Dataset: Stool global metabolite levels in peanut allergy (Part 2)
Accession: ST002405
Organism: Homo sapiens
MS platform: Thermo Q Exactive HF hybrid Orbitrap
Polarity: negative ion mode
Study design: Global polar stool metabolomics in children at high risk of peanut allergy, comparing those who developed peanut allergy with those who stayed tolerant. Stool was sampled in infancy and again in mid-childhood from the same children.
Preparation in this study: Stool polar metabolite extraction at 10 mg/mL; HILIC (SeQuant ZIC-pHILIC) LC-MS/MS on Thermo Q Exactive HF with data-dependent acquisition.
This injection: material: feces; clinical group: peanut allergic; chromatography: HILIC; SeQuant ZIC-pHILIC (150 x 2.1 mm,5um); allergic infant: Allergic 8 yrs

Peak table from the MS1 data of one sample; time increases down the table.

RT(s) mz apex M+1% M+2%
561 357.1038 6.2e4 - -
561 241.1079 6.1e4 - -
561 103.9981 5.5e4 - -
561 239.1147 5.4e4 - -
561 115.0392 5.2e4 - -
561 429.1248 4.9e4 - -
561 385.0930 4.8e4 - -
563 114.0775 1.2e5 - -
563 179.0135 1.1e5 - -
563 114.0337 8.6e4 - -
563 122.0240 4.6e4 - -
563 117.0185 4.5e4 - -
563 96.9764 4.3e4 - -
564 179.0984 1.9e5 - -
564 171.0406 9.5e4 - -
564 186.0768 8.0e4 - -
564 503.1623 6.1e4 - -
564 264.1092 5.3e4 - -
564 294.1195 4.1e4 - -
566 120.0690 2.0e5 - -
566 359.1195 7.5e4 - -
566 90.0269 5.5e4 - -
566 176.0562 5.4e4 - -
566 185.0813 4.6e4 - -
566 201.1240 4.6e4 - -
567 431.1406 9.8e4 - -
567 336.0985 8.3e4 - -
567 200.0561 5.7e4 - -
567 117.0549 5.5e4 - -
567 174.0404 4.8e4 - -
569 187.1084 2.3e5 5 -
569 114.0768 1.4e5 - -
569 115.0392 7.2e4 - -
569 98.0238 4.0e4 - -
570 339.1102 8.9e4 - -
570 203.0921 6.8e4 - -
570 123.9014 4.7e4 - -
570 129.0912 4.5e4 - -
572 135.0292 3.0e5 - -
572 259.0823 2.3e5 15 -
572 175.0720 1.9e5 - -
572 170.9965 1.2e5 - -
572 156.0774 1.0e5 - -
572 95.9792 7.8e4 - -
572 182.9964 7.0e4 - -
572 330.1193 6.9e4 - -
572 218.0667 6.8e4 - -
572 314.0728 6.2e4 - -
572 276.1089 6.0e4 - -
572 184.0612 4.5e4 - -
572 304.0343 4.4e4 - -
573 216.1239 1.9e5 16 -
573 257.0779 1.6e5 - -
573 205.0825 1.5e5 - -
573 243.1236 1.4e5 - -
573 200.0674 1.2e5 - -
573 201.0404 6.0e4 - -
573 211.0608 5.9e4 - -
573 321.0826 5.4e4 - -
573 316.1149 5.4e4 - -
573 303.0722 5.3e4 - -
573 381.1511 5.0e4 - -
575 180.1091 1.6e5 - -
575 96.9687 1.1e5 - -
575 383.1222 7.8e4 - -
575 148.0431 6.0e4 - -
575 234.0982 4.4e4 - -
575 185.0120 4.4e4 - -
576 151.0606 2.4e5 - -
576 401.1567 2.0e5 21 -
576 250.0931 1.2e5 - -
576 246.0440 8.7e4 - -
576 164.0712 8.1e4 - -
576 324.1018 6.7e4 - -
576 176.0926 6.2e4 - -
576 396.1626 5.5e4 - -
576 76.9689 4.5e4 - -
576 96.9764 4.4e4 - -
576 171.0771 4.2e4 - -
578 207.0507 1.9e5 - -
578 257.1143 1.4e5 13 -
578 180.0233 1.1e5 - -
578 116.9277 9.9e4 - -
578 91.0391 9.1e4 - -
578 158.0818 8.9e4 - -
578 128.0710 8.3e4 - -
578 256.0827 6.5e4 - -
578 239.1037 5.7e4 - -
578 223.0721 5.2e4 - -
578 246.1094 5.0e4 - -
578 240.0875 4.7e4 - -
578 472.1672 4.6e4 - -
578 261.1095 4.2e4 - -
578 184.0608 4.1e4 - -
579 144.0660 1.4e5 - -
579 289.1408 1.4e5 - -
579 180.1105 1.2e5 - -
579 240.0512 8.1e4 - -
579 212.0561 7.6e4 - -
579 258.0619 6.6e4 - -
579 212.0409 5.3e4 - -
579 278.1246 5.3e4 - -
579 316.0882 4.7e4 - -
579 165.0552 4.6e4 - -
579 154.0617 4.6e4 - -
579 147.0292 4.6e4 - -
581 356.1200 1.2e5 - -
581 217.1080 8.9e4 - -
581 303.1198 8.7e4 - -
581 236.0773 7.6e4 - -
581 273.0615 5.5e4 - -
581 89.0085 5.1e4 - -
581 103.9980 4.7e4 - -
582 86.0362 9.1e4 - -
585 93.0336 2.6e5 - -
585 217.0464 1.5e5 - -
585 144.0661 1.2e5 - -
585 117.0185 5.8e4 - -
586 245.0666 2.0e5 11 -
586 143.1071 1.6e5 - -
586 274.0935 1.2e5 - -
586 335.0494 1.2e5 - -
586 132.0659 1.0e5 - -
586 187.0608 6.7e4 - -
586 423.1621 6.5e4 - -
586 173.0564 6.5e4 - -
586 233.1028 5.9e4 - -
586 246.1174 5.6e4 - -
586 140.0347 5.5e4 - -
586 387.2250 4.7e4 - -
586 129.0914 4.1e4 - -
587 159.0294 2.1e5 - -
587 195.0506 1.3e5 - -
587 387.1411 9.6e4 - -
587 388.1109 9.4e4 - -
587 227.0559 8.8e4 - -
587 129.0186 7.2e4 - -
587 335.0986 7.2e4 - -
587 250.1295 7.0e4 - -
587 441.1726 6.6e4 - -
587 316.1514 5.0e4 - -
587 176.9974 4.9e4 - -
587 364.1249 4.8e4 - -
587 147.0294 4.6e4 - -
587 271.1299 4.5e4 - -
588 142.0504 1.6e5 - -
588 361.1251 1.2e5 - -
588 244.0827 1.0e5 - -
588 399.1509 6.9e4 - -
588 157.0865 4.3e4 - -
590 118.0502 8.3e4 - -
590 132.0660 5.9e4 - -
590 243.0984 5.3e4 - -
590 258.1822 4.2e4 - -
590 131.0900 4.2e4 - -
592 128.0708 8.0e4 - -
592 161.0563 7.7e4 - -
592 239.0560 7.4e4 - -
592 196.0611 4.8e4 - -
592 221.0453 4.4e4 - -
593 223.0456 2.0e5 8 -
593 412.1462 1.9e5 23 -
593 158.0454 1.7e5 - -
593 292.1039 1.4e5 - -
593 277.0565 5.2e4 - -
593 115.0392 4.4e4 - -
593 379.1357 4.0e4 - -
595 370.1353 2.1e5 15 -
595 157.0501 6.4e4 - -
595 89.0387 6.2e4 - -
595 386.1308 5.9e4 - -
596 99.0442 2.2e5 - -
596 185.0452 2.2e5 - -
596 193.0714 1.2e5 - -
596 258.0982 7.3e4 - -
596 158.0820 4.1e4 - -
598 281.0878 1.9e5 - -
598 246.0983 1.4e5 - -
598 201.0765 1.0e5 - -
598 371.1196 8.7e4 - -
598 357.1035 8.5e4 - -
598 209.0455 8.0e4 - -
598 222.0979 7.4e4 - -
598 91.0389 6.7e4 - -
598 272.0621 4.6e4 - -
598 315.0931 4.5e4 - -
598 277.0862 4.0e4 - -
599 160.0611 2.8e5 - -
599 329.1088 2.1e5 12 -
599 144.1024 1.8e5 - -
599 224.0563 1.7e5 - -
599 85.0284 1.4e5 - -
599 344.1022 1.4e5 31 -
599 188.0562 1.2e5 - -
599 203.0922 1.0e5 - -
599 385.1287 1.0e5 - -
599 203.0557 9.3e4 - -
599 247.0645 9.1e4 - -
599 163.0243 8.2e4 - -
599 129.0550 7.8e4 - -
599 228.0875 6.7e4 - -
599 115.0393 5.0e4 - -
599 411.1618 5.0e4 - -
599 174.9855 4.5e4 - -
599 259.1187 4.2e4 - -
599 201.0403 4.0e4 - -
601 128.0711 1.2e5 - -
601 188.0923 1.1e5 - -
601 273.1094 8.0e4 - -
601 103.9980 4.7e4 - -
601 194.0430 4.7e4 - -
603 123.9013 1.3e5 - -
603 326.0992 5.3e4 - -
604 347.1095 2.9e5 13 -
604 143.0344 2.4e5 - -
604 366.1090 1.8e5 - -
604 391.1356 7.9e4 - -
604 217.1190 5.0e4 - -
604 96.9764 4.7e4 - -
604 297.1199 4.5e4 - -
604 123.0275 4.0e4 - -
604 117.0742 4.0e4 - -
605 173.0927 3.1e5 6 -
605 174.0768 2.9e5 - -
605 307.0671 2.2e5 13 -
605 153.0163 1.6e5 - -
605 288.0724 7.9e4 - -
605 202.0830 6.2e4 - -
605 385.0928 5.9e4 - -
605 245.0278 5.9e4 - -
605 117.0549 4.7e4 - -
607 179.0134 1.6e5 - -
607 289.0696 7.5e4 - -
607 89.0384 6.8e4 - -
607 94.0291 6.5e4 - -
607 214.9772 4.9e4 - -
607 125.0236 4.5e4 - -
608 129.0185 2.0e5 - -
608 359.0985 1.2e5 - -
608 85.0283 1.0e5 - -
608 215.0892 9.0e4 - -
608 164.0711 8.3e4 - -
608 253.0717 7.1e4 - -
608 117.0549 6.2e4 - -
608 431.1404 5.6e4 - -
608 125.8995 5.5e4 - -
608 279.0721 4.8e4 - -
608 225.0612 4.7e4 - -
608 135.0445 4.6e4 - -
608 94.9961 4.0e4 - -
610 94.0287 8.5e4 - -
610 201.0373 6.4e4 - -
610 258.9820 5.6e4 - -
610 122.0235 5.3e4 - -
610 373.1614 5.1e4 - -
610 128.0347 4.6e4 - -
610 343.1621 4.5e4 - -
611 244.0937 2.7e5 - -
611 157.0136 2.1e5 - -
611 111.0191 1.7e5 - -
611 171.0657 7.0e4 - -
611 275.0774 6.8e4 - -
611 260.9801 6.2e4 - -
611 131.0707 5.9e4 - -
611 129.0549 5.7e4 - -
611 117.0185 5.6e4 - -
611 259.0936 4.5e4 - -
611 165.0552 4.1e4 - -
611 503.1620 4.0e4 - -
612 95.9791 8.7e4 - -
612 174.9857 5.5e4 - -
612 203.0670 4.8e4 - -
612 103.9980 4.4e4 - -
614 415.1094 1.4e5 - -
614 382.1354 1.2e5 - -
614 187.0188 1.1e5 - -
614 283.1034 9.5e4 - -
614 132.8671 8.5e4 - -
614 85.0285 7.1e4 - -
614 134.8940 7.1e4 - -
614 321.0828 6.7e4 - -
614 100.0395 6.7e4 - -
614 275.0540 4.4e4 - -
615 242.0668 1.5e5 17 -
615 287.0540 8.3e4 - -
615 359.0752 7.8e4 - -
615 96.9513 7.4e4 - -
615 196.0611 7.4e4 - -
615 91.0390 6.9e4 - -
615 96.9857 6.5e4 - -
615 226.0353 6.5e4 - -
615 164.0712 6.3e4 - -
615 125.0349 6.0e4 - -
615 193.0715 5.6e4 - -
615 275.0882 5.1e4 - -
615 171.0660 4.9e4 - -
615 129.0913 4.5e4 - -
615 288.1200 4.1e4 - -
616 129.0185 2.5e5 - -
616 290.0882 1.4e5 16 -
616 201.1241 1.4e5 21 -
616 343.1031 1.3e5 - -
616 327.0872 9.7e4 - -
616 236.0773 9.1e4 - -
616 229.0020 6.3e4 - -
616 244.1664 6.1e4 - -
616 331.0798 5.5e4 - -
616 246.0460 4.6e4 - -
616 317.0643 4.6e4 - -
616 184.0610 4.5e4 - -
618 166.0617 3.1e5 6 -
618 122.0715 1.2e5 - -
618 389.1301 1.1e5 - -
618 123.9015 9.6e4 - -
618 247.0822 6.1e4 - -
618 92.0206 5.4e4 - -
618 231.0872 4.5e4 - -
619 129.0550 5.3e4 - -
619 117.0185 4.7e4 - -
619 197.0452 4.6e4 - -
619 148.0608 4.6e4 - -
620 274.1046 1.1e5 14 -
620 229.0715 6.3e4 - -
620 153.0163 4.7e4 - -
622 247.0403 2.0e5 - -
622 122.0716 1.0e5 - -
622 117.0549 4.2e4 - -
623 167.0127 2.3e5 - -
623 310.1521 1.2e5 16 -
623 234.0615 6.6e4 - -
623 169.0249 6.4e4 - -
623 115.0393 5.0e4 - -
623 125.8985 4.7e4 - -
623 148.0611 4.3e4 - -
625 214.0718 9.9e4 - -
625 91.0389 5.7e4 - -
625 131.0707 5.6e4 - -
625 193.0502 5.5e4 - -
625 313.0566 5.2e4 - -
625 305.1356 4.3e4 - -
626 189.0765 8.0e4 - -
626 187.1084 5.2e4 - -
626 148.0431 4.2e4 - -
627 115.0029 1.8e5 - -
627 285.1093 1.2e5 - -
627 181.0713 1.2e5 - -
627 95.9792 6.7e4 - -
627 330.0806 6.0e4 - -
627 175.0720 5.9e4 - -
627 196.0249 5.7e4 - -
627 125.0349 5.3e4 - -
629 209.0453 7.9e4 - -
629 91.0387 5.3e4 - -
630 205.0825 5.3e4 - -
631 128.0346 6.4e4 - -
631 237.0438 4.9e4 - -
631 204.0333 4.5e4 - -
633 93.0335 2.7e5 - -
633 90.9703 2.1e5 - -
633 159.0658 2.0e5 - -
633 205.0350 1.9e5 - -
633 587.1466 7.0e4 - -
633 340.1513 6.7e4 - -
633 517.1777 6.3e4 - -
633 95.9791 5.8e4 - -
633 300.3496 5.1e4 - -
635 74.9925 4.2e4 - -
635 129.0186 4.1e4 - -
636 123.9014 6.7e4 - -
637 117.0185 4.6e4 - -
637 343.1509 4.2e4 - -
637 277.0571 4.1e4 - -
638 239.1147 1.2e5 - -
638 128.0347 6.2e4 - -
640 203.1033 1.1e5 - -
641 91.0389 6.0e4 - -
641 226.0829 4.6e4 - -
642 239.0771 2.0e5 - -
642 90.0268 8.5e4 - -
642 231.0512 5.6e4 - -
642 174.0404 5.1e4 - -
642 238.0718 4.5e4 - -
642 158.0448 4.4e4 - -
645 201.0404 2.6e5 - -
645 257.1142 2.5e5 9 -
645 213.0765 1.1e5 - -
645 270.1095 7.2e4 - -
645 147.0293 6.3e4 - -
645 155.0094 6.0e4 - -
645 385.0925 4.8e4 - -
647 217.0295 2.2e5 - -
647 230.0125 1.5e5 - -
647 89.0080 1.0e5 - -
647 397.1156 9.4e4 - -
647 179.0119 9.3e4 - -
647 138.0189 9.3e4 - -
647 302.0726 8.5e4 - -
647 335.0985 6.4e4 - -
647 227.0558 5.9e4 - -
647 216.0359 5.3e4 - -
